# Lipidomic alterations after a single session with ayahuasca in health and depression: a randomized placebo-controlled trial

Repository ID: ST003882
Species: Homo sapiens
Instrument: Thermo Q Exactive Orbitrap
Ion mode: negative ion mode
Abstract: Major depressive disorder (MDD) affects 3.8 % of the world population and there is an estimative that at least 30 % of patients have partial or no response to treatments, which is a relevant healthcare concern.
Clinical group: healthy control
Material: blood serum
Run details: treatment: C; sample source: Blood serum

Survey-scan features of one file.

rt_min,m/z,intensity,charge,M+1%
7.74,534.8209,7.7e4,-,-
7.74,269.0130,6.2e4,-,-
7.76,131.0614,1.0e5,-,-
7.76,403.2337,6.1e4,-,-
7.77,111.0200,8.8e4,-,-
7.77,125.0431,7.6e4,-,-
7.77,171.0663,6.2e4,-,-
7.78,302.9992,6.1e4,-,-
7.78,313.1298,6.0e4,-,-
7.79,290.9060,7.7e4,-,-
7.79,403.1976,6.0e4,-,-
7.80,275.0265,1.2e5,-,-
7.80,352.9489,1.1e5,-,-
7.80,433.9553,8.4e4,-,-
7.80,285.1345,7.0e4,-,-
7.80,406.9365,6.4e4,-,-
7.80,136.0165,6.2e4,-,-
7.82,331.1763,7.4e4,-,-
7.83,141.0112,2.3e5,-,-
7.83,225.1495,7.8e4,-,-
7.83,580.3623,6.7e4,-,-
7.84,146.9719,9.0e4,-,-
7.84,572.8047,9.0e4,-,-
7.84,186.1136,8.8e4,-,-
7.84,314.8735,6.1e4,-,-
7.85,243.1601,9.3e4,-,-
7.85,356.9771,7.3e4,-,-
7.85,433.2087,6.7e4,-,-
7.85,155.0051,6.3e4,-,-
7.85,417.3393,6.1e4,-,-
7.87,255.1239,1.0e5,-,-
7.87,229.0447,8.2e4,-,-
7.87,375.2026,7.8e4,-,-
7.88,149.0094,6.8e4,-,-
7.89,257.1763,8.4e4,-,-
7.89,418.9132,8.3e4,-,-
7.92,625.2371,9.6e4,-,-
7.92,184.0979,7.3e4,-,-
7.93,512.8382,8.4e4,-,-
7.93,603.2514,7.8e4,-,-
7.93,333.1556,7.4e4,-,-
7.93,490.8726,6.1e4,-,-
7.94,301.1657,8.8e4,-,-
7.94,361.1869,8.6e4,-,-
7.94,534.8212,6.5e4,-,-
7.95,375.1663,1.1e5,-,-
7.95,127.0764,8.7e4,-,-
7.95,298.2470,8.0e4,-,-
7.95,319.0337,7.9e4,-,-
7.96,407.1871,9.1e4,-,-
7.96,236.9531,8.4e4,-,-
7.98,465.5738,1.4e5,-,-
7.98,175.0975,9.2e4,-,-
7.98,139.0231,9.0e4,-,-
7.98,259.1188,8.8e4,-,-
7.98,302.9990,7.5e4,-,-
7.99,463.2933,1.2e5,-,-
7.99,283.1552,8.0e4,-,-
7.99,331.1765,7.5e4,-,-
8.00,816.5758,1.4e5,-,-
8.00,452.0732,1.2e5,-,-
8.00,282.2523,1.1e5,-,-
8.00,183.0330,1.1e5,-,-
8.00,243.1601,9.8e4,-,-
8.00,569.2232,8.9e4,-,-
8.00,313.2386,8.6e4,-,-
8.00,116.0798,8.4e4,-,-
8.00,314.9161,7.7e4,-,-
8.01,280.2364,1.3e5,-,-
8.01,301.0777,1.1e5,-,-
8.01,435.8610,1.1e5,-,-
8.01,264.9463,8.1e4,-,-
8.03,299.1497,1.2e5,-,-
8.03,315.1812,1.2e5,-,-
8.03,549.2594,1.1e5,-,-
8.03,461.2401,9.2e4,-,-
8.03,287.0447,8.9e4,-,-
8.03,317.1969,7.8e4,-,-
8.03,366.2709,6.7e4,-,-
8.04,453.2984,1.6e5,-,-
8.04,300.2627,1.1e5,-,-
8.04,173.0455,1.1e5,-,-
8.04,661.5510,1.0e5,-,-
8.04,568.2257,9.3e4,-,-
8.04,445.2432,8.6e4,-,-
8.04,209.0670,8.3e4,-,-
8.04,817.5789,8.0e4,-,-
8.04,465.3908,7.2e4,-,-
8.04,433.2088,6.5e4,-,-
8.05,248.0800,1.7e5,-,-
8.05,641.2615,1.2e5,-,-
8.05,216.0044,1.1e5,-,-
8.05,299.1866,6.9e4,-,-
8.06,283.1915,9.8e4,-,-
8.06,141.0088,9.3e4,-,-
8.06,598.2195,8.8e4,-,-
8.06,446.2607,8.4e4,-,-
8.06,129.0194,8.3e4,-,-
8.06,171.0663,8.3e4,-,-
8.06,345.2286,8.2e4,-,-
